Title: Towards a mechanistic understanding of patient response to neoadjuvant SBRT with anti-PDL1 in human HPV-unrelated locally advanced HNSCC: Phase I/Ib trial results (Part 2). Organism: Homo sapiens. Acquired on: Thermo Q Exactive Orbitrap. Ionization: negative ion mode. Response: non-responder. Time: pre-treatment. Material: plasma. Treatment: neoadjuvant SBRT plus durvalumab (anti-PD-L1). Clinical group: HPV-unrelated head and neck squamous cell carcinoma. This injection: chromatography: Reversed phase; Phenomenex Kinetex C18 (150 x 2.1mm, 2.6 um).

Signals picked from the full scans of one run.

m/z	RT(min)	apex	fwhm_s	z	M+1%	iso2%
226.073	2.20	5.2e4	14	-	-	-
226.048	2.20	5.2e4	14	-	-	-
227.032	2.20	4.6e4	15	-	-	-
192.052	2.20	4.6e4	9	-	-	-
250.048	2.20	4.6e4	14	-	-	-
153.019	2.20	4.6e4	14	-	-	-
262.084	2.20	4.4e4	13	-	-	-
261.064	2.20	4.4e4	14	-	-	-
224.032	2.20	4.4e4	14	-	-	-
220.062	2.20	4.4e4	14	-	-	-
184.038	2.20	4.3e4	14	-	-	-
198.053	2.20	4.2e4	18	-	-	-
196.038	2.20	4.2e4	10	-	-	-
169.034	2.20	3.7e4	16	-	-	-
226.036	2.20	3.7e4	14	-	-	-
247.073	2.20	3.5e4	11	-	-	-
126.008	2.20	3.5e4	15	-	-	-
112.014	2.20	3.5e4	3	-	-	-
127.016	2.20	3.5e4	14	-	-	-
182.034	2.20	3.2e4	17	-	-	-
255.063	2.20	3.2e4	13	-	-	-
183.018	2.20	3.2e4	4	-	-	-
104.000	2.20	3.1e4	18	-	-	-
236.032	2.20	3.1e4	12	-	-	-
136.998	2.20	3.0e4	14	-	-	-
277.059	2.20	3.0e4	4	-	-	-
263.080	2.20	2.9e4	14	-	-	-
151.014	2.20	2.8e4	14	-	-	-
228.088	2.20	2.7e4	7	-	-	-
182.023	2.20	2.6e4	4	-	-	-
92.032	2.20	2.4e4	7	-	-	-
88.005	2.20	2.2e4	4	-	-	-
235.037	2.21	3.7e4	15	-	-	-
120.032	2.22	2.6e4	11	-	-	-
305.197	2.23	1.2e5	12	-	-	-
238.084	2.23	6.8e4	14	-	-	-
215.032	2.23	6.5e4	14	-	-	-
228.052	2.23	5.5e4	14	-	-	-
254.079	2.23	5.1e4	15	-	-	-
146.018	2.23	4.8e4	15	-	-	-
199.049	2.23	4.1e4	14	-	-	-
264.100	2.23	4.0e4	17	-	-	-
132.043	2.23	3.8e4	18	-	-	-
269.212	2.23	3.7e4	2	-	-	-
228.064	2.23	3.3e4	14	-	-	-
226.061	2.23	3.2e4	17	-	-	-
160.038	2.24	1.3e5	15	-	-	-
227.068	2.24	1.3e5	15	-	-	-
156.056	2.24	1.3e5	17	-	-	-
210.041	2.24	1.0e5	14	-	-	-
170.010	2.24	9.9e4	14	-	-	-
67.029	2.24	9.9e4	19	-	-	-
185.033	2.24	8.7e4	14	-	-	-
172.051	2.24	7.4e4	15	-	-	-
80.024	2.24	7.0e4	20	-	-	-
156.019	2.24	6.8e4	15	-	-	-
224.057	2.24	6.7e4	15	-	-	-
182.010	2.24	6.3e4	14	-	-	-
173.057	2.24	6.3e4	14	-	-	-
125.017	2.24	6.1e4	16	-	-	-
183.050	2.24	5.5e4	14	-	-	-
264.064	2.24	5.3e4	14	-	-	-
241.084	2.24	5.2e4	14	-	-	-
134.022	2.24	5.1e4	13	-	-	-
203.057	2.24	4.9e4	15	-	-	-
212.068	2.24	4.8e4	12	-	-	-
211.062	2.24	4.7e4	9	-	-	-
185.010	2.24	4.6e4	14	-	-	-
227.104	2.24	4.6e4	18	-	-	-
133.003	2.24	4.2e4	16	-	-	-
253.048	2.24	3.6e4	9	-	-	-
222.078	2.24	3.6e4	16	-	-	-
230.068	2.24	3.6e4	12	-	-	-
201.077	2.24	3.6e4	20	-	-	-
236.057	2.24	3.6e4	9	-	-	-
181.039	2.24	3.5e4	19	-	-	-
143.047	2.24	3.4e4	20	-	-	-
191.020	2.24	3.4e4	13	-	-	-
124.027	2.24	3.4e4	14	-	-	-
172.014	2.24	3.1e4	19	-	-	-
174.005	2.24	3.1e4	18	-	-	-
193.039	2.24	3.1e4	16	-	-	-
185.070	2.24	2.9e4	16	-	-	-
181.015	2.24	2.9e4	18	-	-	-
256.059	2.24	2.7e4	6	-	-	-
240.052	2.24	2.7e4	6	-	-	-
366.221	2.24	2.5e4	3	-	-	-
295.807	2.24	2.2e4	4	-	-	-
120.043	2.24	7.0e4	15	-	-	-
117.044	2.24	3.1e4	22	-	-	-
100.022	2.24	2.2e4	2	-	-	-
207.042	2.25	1.8e5	14	-	-	-
221.057	2.25	1.4e5	14	-	-	-
181.026	2.25	9.7e4	14	-	-	-
234.053	2.25	8.0e4	14	-	-	-
171.050	2.25	8.0e4	14	-	-	-
238.048	2.25	7.8e4	13	-	-	-
248.069	2.25	6.8e4	14	-	-	-
171.054	2.25	6.2e4	14	-	-	-
208.026	2.25	6.1e4	13	-	-	-
194.034	2.25	5.8e4	13	-	-	-
208.050	2.25	4.5e4	14	-	-	-
249.064	2.25	4.1e4	13	-	-	-
260.069	2.25	4.0e4	13	-	-	-
232.037	2.25	4.0e4	14	-	-	-
194.021	2.25	3.7e4	12	-	-	-
275.080	2.25	3.2e4	13	-	-	-
160.070	2.25	3.2e4	21	-	-	-
249.089	2.25	3.1e4	8	-	-	-
189.060	2.25	3.0e4	10	-	-	-
176.033	2.25	2.9e4	4	-	-	-
214.048	2.25	2.7e4	3	-	-	-
254.043	2.25	2.4e4	4	-	-	-
214.060	2.25	2.1e4	2	-	-	-
196.050	2.25	5.3e4	14	-	-	-
171.018	2.25	5.3e4	14	-	-	-
93.044	2.25	4.0e4	20	-	-	-
115.029	2.26	6.7e4	18	-	-	-
81.044	2.26	4.9e4	20	-	-	-
169.038	2.27	1.9e5	14	-	-	-
163.061	2.27	1.9e5	25	-	-	-
154.027	2.27	1.7e5	12	-	-	-
180.031	2.27	1.7e5	14	-	-	-
114.008	2.27	1.7e5	6	-	-	-
146.022	2.27	1.7e5	15	-	-	-
194.046	2.27	1.7e5	14	-	-	-
185.057	2.27	1.5e5	14	-	-	-
169.014	2.27	1.5e5	15	-	-	-
223.073	2.27	1.5e5	14	-	-	-
105.032	2.27	1.4e5	14	-	-	-
129.032	2.27	1.4e5	14	-	-	-
105.044	2.27	1.3e5	23	-	-	-
160.062	2.27	1.3e5	18	-	-	-
181.051	2.27	1.3e5	14	-	-	-
121.039	2.27	1.3e5	15	-	-	-
225.089	2.27	1.2e5	19	-	-	-
189.041	2.27	1.2e5	14	-	-	-
187.062	2.27	1.1e5	21	-	-	-
236.069	2.27	1.1e5	14	-	-	-
119.047	2.27	1.0e5	18	-	-	-
210.078	2.27	1.0e5	19	-	-	-
128.024	2.27	9.9e4	15	-	-	-
183.067	2.27	9.8e4	19	-	-	-
224.068	2.27	9.4e4	14	-	-	-
208.062	2.27	8.8e4	14	-	-	-
197.046	2.27	8.4e4	15	-	-	-
239.068	2.27	8.3e4	14	-	-	-
148.038	2.27	8.1e4	14	-	-	-
235.073	2.27	7.9e4	17	-	-	-
187.036	2.27	7.9e4	14	-	-	-
172.038	2.27	7.7e4	14	-	-	-
214.073	2.27	7.6e4	20	-	-	-
134.058	2.27	7.2e4	17	-	-	-
108.055	2.27	7.1e4	18	-	-	-
252.064	2.27	6.9e4	14	-	-	-
252.100	2.27	6.7e4	19	-	-	-
154.040	2.27	6.6e4	14	-	-	-
240.064	2.27	6.0e4	14	-	-	-
219.042	2.27	5.4e4	14	-	-	-
266.079	2.27	5.1e4	13	-	-	-
109.022	2.27	4.9e4	15	-	-	-
233.058	2.27	4.7e4	14	-	-	-
226.084	2.27	4.6e4	18	-	-	-
246.053	2.27	4.4e4	14	-	-	-
112.998	2.27	4.4e4	14	-	-	-
251.068	2.27	4.2e4	14	-	-	-
147.019	2.27	4.1e4	9	-	-	-
134.046	2.27	3.9e4	15	-	-	-
179.023	2.27	3.7e4	13	-	-	-
213.041	2.27	3.6e4	15	-	-	-
178.049	2.27	3.4e4	14	-	-	-
221.045	2.27	3.3e4	5	-	-	-
277.096	2.27	3.0e4	4	-	-	-
129.045	2.27	2.9e4	12	-	-	-
278.079	2.27	2.8e4	9	-	-	-
279.075	2.27	2.7e4	8	-	-	-
262.048	2.27	2.7e4	3	-	-	-
94.028	2.27	2.6e4	12	-	-	-
149.082	2.27	2.6e4	11	-	-	-
88.005	2.27	2.3e4	7	-	-	-
185.046	2.27	1.6e5	15	-	-	-
183.054	2.27	1.1e5	14	-	-	-
192.031	2.27	8.5e4	14	-	-	-
179.035	2.27	4.2e4	18	-	-	-
186.030	2.27	2.9e4	15	-	-	-
239.032	2.27	2.7e4	13	-	-	-
161.022	2.27	2.5e4	5	-	-	-
183.018	2.27	2.3e4	2	-	-	-
140.012	2.28	5.2e4	15	-	-	-
165.041	2.29	1.8e5	14	-	-	-
168.043	2.29	6.8e4	14	-	-	-
185.154	2.29	6.0e4	3	-	-	-
155.023	2.29	1.4e5	18	-	-	-
165.020	2.29	9.6e4	14	-	-	-
210.053	2.29	7.3e4	14	-	-	-
220.037	2.29	4.7e4	14	-	-	-
210.065	2.29	3.7e4	14	-	-	-
209.046	2.29	3.1e4	14	-	-	-
214.060	2.29	2.4e4	5	-	-	-
195.067	2.30	3.7e4	19	-	-	-
179.020	2.30	2.2e4	3	-	-	-
178.036	2.32	2.9e4	4	-	-	-
114.008	2.33	1.1e5	3	-	-	-
164.056	2.33	2.7e4	9	-	-	-
198.061	2.33	2.1e4	7	-	-	-
214.048	2.33	2.0e4	3	-	-	-
276.064	2.33	1.9e4	4	-	-	-
125.009	2.34	2.7e4	3	-	-	-
172.070	2.34	2.7e4	9	-	-	-
198.065	2.34	2.6e4	13	-	-	-
112.014	2.34	2.3e4	3	-	-	-
90.016	2.34	2.2e4	3	-	-	-
151.038	2.34	2.2e4	2	-	-	-
136.038	2.34	2.1e4	5	-	-	-
114.008	2.36	9.9e4	5	-	-	-
194.021	2.37	1.7e4	4	-	-	-
467.286	2.38	9.9e4	21	-	-	-
297.243	2.39	3.8e4	1	-	-	-
192.015	2.39	1.9e4	2	-	-	-
131.023	2.40	2.0e4	7	-	-	-
150.041	2.40	1.7e4	2	-	-	-
203.044	2.40	1.5e4	4	-	-	-
261.064	2.41	2.0e4	13	-	-	-
186.005	2.41	1.7e4	4	-	-	-
197.070	2.41	1.5e4	4	-	-	-
157.027	2.42	2.5e4	5	-	-	-
255.063	2.42	2.4e4	5	-	-	-
134.018	2.42	2.3e4	10	-	-	-
256.059	2.42	2.2e4	2	-	-	-
236.057	2.42	2.0e4	6	-	-	-
278.079	2.42	1.9e4	7	-	-	-
178.036	2.42	1.9e4	5	-	-	-
166.040	2.42	1.8e4	3	-	-	-
209.046	2.42	1.8e4	14	-	-	-
277.095	2.42	1.8e4	4	-	-	-
199.045	2.42	1.7e4	3	-	-	-
253.048	2.42	1.6e4	4	-	-	-
214.060	2.42	1.6e4	3	-	-	-
225.185	2.42	5.3e4	2	-	-	-
114.018	2.42	1.7e4	7	-	-	-
114.008	2.44	7.1e4	2	-	-	-
197.065	2.44	1.6e4	5	-	-	-
157.027	2.44	1.5e4	5	-	-	-
91.005	2.44	1.7e4	13	-	-	-
100.003	2.46	2.4e4	11	-	-	-
500.278	2.46	2.3e4	5	-	-	-
92.013	2.46	2.3e4	13	-	-	-
200.045	2.46	1.6e4	3	-	-	-
833.518	2.46	1.6e4	3	-	-	-
164.029	2.46	1.5e4	4	-	-	-
174.005	2.46	1.5e4	4	-	-	-
164.057	2.46	1.5e4	13	-	-	-
127.016	2.46	1.7e4	4	-	-	-
243.100	2.48	1.9e4	14	-	-	-
203.068	2.48	1.9e4	3	-	-	-
443.242	2.48	1.7e4	9	-	-	-
189.060	2.48	1.7e4	10	-	-	-
212.021	2.48	1.5e4	4	-	-	-
129.045	2.48	1.5e4	8	-	-	-
166.025	2.49	1.7e4	15	-	-	-
117.032	2.49	1.3e4	5	-	-	-
407.265	2.50	1.4e4	4	-	-	-
111.055	2.50	1.1e4	4	-	-	-
279.111	2.50	1.3e4	4	-	-	-
297.243	2.50	1.2e4	5	-	-	-
277.095	2.50	1.2e4	4	-	-	-
213.185	2.51	1.4e5	2	-	-	-
164.082	2.52	1.4e4	7	-	-	-
179.020	2.53	1.2e4	3	-	-	-
198.065	2.53	1.1e4	3	-	-	-
157.027	2.54	1.6e4	9	-	-	-
198.029	2.54	1.3e4	6	-	-	-
193.072	2.54	1.1e4	3	-	-	-
327.233	2.55	9.9e4	2	-	-	-
476.278	2.56	3.2e4	5	-	-	-
127.016	2.56	1.3e4	7	-	-	-
87.007	2.57	1.2e4	3	-	-	-
105.027	2.58	1.4e4	3	-	-	-
325.184	2.58	1.3e4	6	-	-	-
232.037	2.58	1.2e4	2	-	-	-
122.071	2.58	1.1e4	5	-	-	-
214.048	2.58	1.0e4	3	-	-	-
842.591	2.59	3.7e4	11	-	-	-
761.582	2.59	3.7e4	11	-	-	-
830.591	2.59	2.5e4	37	1	54	-
256.236	2.59	1.6e4	23	-	-	-
255.100	2.59	1.3e4	3	-	-	-
178.036	2.59	1.2e4	2	-	-	-
885.550	2.60	1.2e5	8	1	47	18
747.566	2.60	2.0e4	25	-	-	-
172.070	2.60	1.9e4	7	-	-	-
449.294	2.60	1.5e4	7	-	-	-
168.019	2.60	1.4e4	3	-	-	-
253.048	2.60	1.3e4	6	-	-	-
104.000	2.60	1.2e4	5	-	-	-
103.016	2.61	1.8e5	12	-	-	-
192.052	2.61	1.8e4	9	-	-	-
278.116	2.61	1.5e4	12	-	-	-
193.039	2.61	1.5e4	7	-	-	-
162.017	2.61	1.2e4	4	-	-	-
179.020	2.63	1.2e4	3	-	-	-
139.014	2.63	1.2e4	6	-	-	-
122.054	2.63	1.2e4	13	-	-	-
195.054	2.63	1.1e4	3	-	-	-
136.998	2.63	1.1e4	9	-	-	-
139.050	2.63	1.0e4	4	-	-	-
114.018	2.66	1.6e4	13	-	-	-
146.009	2.66	1.6e4	7	-	-	-
826.561	2.66	1.5e4	6	-	-	-
105.027	2.66	1.5e4	8	-	-	-
174.049	2.66	1.4e4	2	-	-	-
203.068	2.66	1.4e4	7	-	-	-
189.028	2.66	1.4e4	9	-	-	-
178.036	2.66	1.3e4	6	-	-	-
152.009	2.66	1.3e4	4	-	-	-
831.595	2.66	1.3e4	12	-	-	-
230.068	2.66	1.3e4	17	-	-	-
185.070	2.66	1.2e4	6	-	-	-
141.030	2.66	1.2e4	4	-	-	-
198.029	2.66	1.1e4	4	-	-	-
110.043	2.66	1.1e4	6	-	-	-
191.020	2.66	1.1e4	4	-	-	-
844.607	2.67	5.9e4	15	1	49	-
817.579	2.67	5.8e4	9	-	-	-
818.590	2.67	5.3e4	25	1	51	-
121.028	2.67	3.6e4	13	-	-	-
868.607	2.67	2.7e4	17	-	-	-
803.564	2.67	2.6e4	24	-	-	-
864.576	2.67	2.6e4	5	-	-	-
792.531	2.67	2.3e4	5	-	-	-
191.093	2.67	2.2e4	17	-	-	-
136.890	2.67	2.2e4	5	-	-	-
843.594	2.67	2.1e4	15	-	-	-
762.585	2.67	2.1e4	26	-	-	-
255.100	2.67	1.7e4	7	-	-	-
828.575	2.67	1.7e4	19	-	-	-
111.055	2.67	1.6e4	13	-	-	-
509.361	2.67	1.6e4	15	-	-	-
164.082	2.67	1.5e4	12	-	-	-
187.098	2.67	1.5e4	20	-	-	-
214.109	2.67	1.5e4	9	-	-	-
279.111	2.67	1.3e4	5	-	-	-
176.093	2.67	1.3e4	5	-	-	-
268.095	2.67	1.1e4	3	-	-	-
215.104	2.67	1.1e4	3	-	-	-
449.294	2.68	1.7e4	16	-	-	-
87.007	2.68	1.2e4	6	-	-	-
866.590	2.69	1.9e4	21	-	-	-
742.537	2.69	1.4e4	5	-	-	-
94.028	2.70	1.7e4	5	-	-	-
117.032	2.70	1.5e4	10	-	-	-
122.071	2.70	1.2e4	5	-	-	-
179.020	2.70	1.0e4	5	-	-	-
162.053	2.70	1.0e4	4	-	-	-
188.045	2.70	9.8e3	4	-	-	-
211.050	2.70	9.1e3	3	-	-	-
203.093	2.74	1.3e4	12	-	-	-
865.579	2.74	1.1e4	3	-	-	-
196.037	2.74	1.0e4	3	-	-	-
160.910	2.74	9.3e3	3	-	-	-
230.104	2.75	1.0e4	2	-	-	-
135.944	2.75	9.3e3	3	-	-	-
141.016	2.75	1.8e4	17	-	-	-
278.116	2.75	1.1e4	4	-	-	-
143.018	2.75	9.8e3	3	-	-	-
209.046	2.75	8.9e3	3	-	-	-
609.528	2.77	5.8e4	2	-	-	-
846.616	2.77	1.1e4	4	-	-	-
445.332	2.78	2.5e4	2	-	-	-
861.550	2.78	1.5e4	12	-	-	-
172.014	2.78	1.3e4	6	-	-	-
193.039	2.78	1.1e4	8	-	-	-
131.060	2.78	1.0e4	8	-	-	-
186.030	2.79	1.2e4	3	-	-	-
124.027	2.79	1.0e4	4	-	-	-
134.018	2.79	9.7e3	3	-	-	-
241.217	2.81	1.2e5	3	-	-	-
255.063	2.81	1.1e4	9	-	-	-
198.061	2.81	1.0e4	4	-	-	-
211.049	2.81	1.0e4	3	-	-	-
141.016	2.82	1.3e4	3	-	-	-
291.111	2.83	1.1e4	5	-	-	-
160.910	2.83	1.3e4	5	-	-	-
137.009	2.83	1.2e4	4	-	-	-
139.014	2.83	9.5e3	3	-	-	-
139.050	2.83	8.4e3	3	-	-	-
305.248	2.86	5.7e4	2	-	-	-
110.043	2.86	9.7e3	4	-	-	-
816.576	2.87	1.1e5	38	-	-	-
114.008	2.88	5.8e4	8	-	-	-
145.022	2.88	1.4e4	8	-	-	-
228.063	2.88	1.3e4	7	-	-	-
278.080	2.88	1.0e4	3	-	-	-
134.018	2.89	1.3e4	6	-	-	-
236.057	2.89	1.2e4	12	-	-	-
193.051	2.89	1.2e4	5	-	-	-
131.024	2.90	1.3e4	7	-	-	-
176.093	2.90	1.2e4	5	-	-	-
267.233	2.90	6.3e4	2	-	-	-
157.027	2.90	1.5e4	9	-	-	-
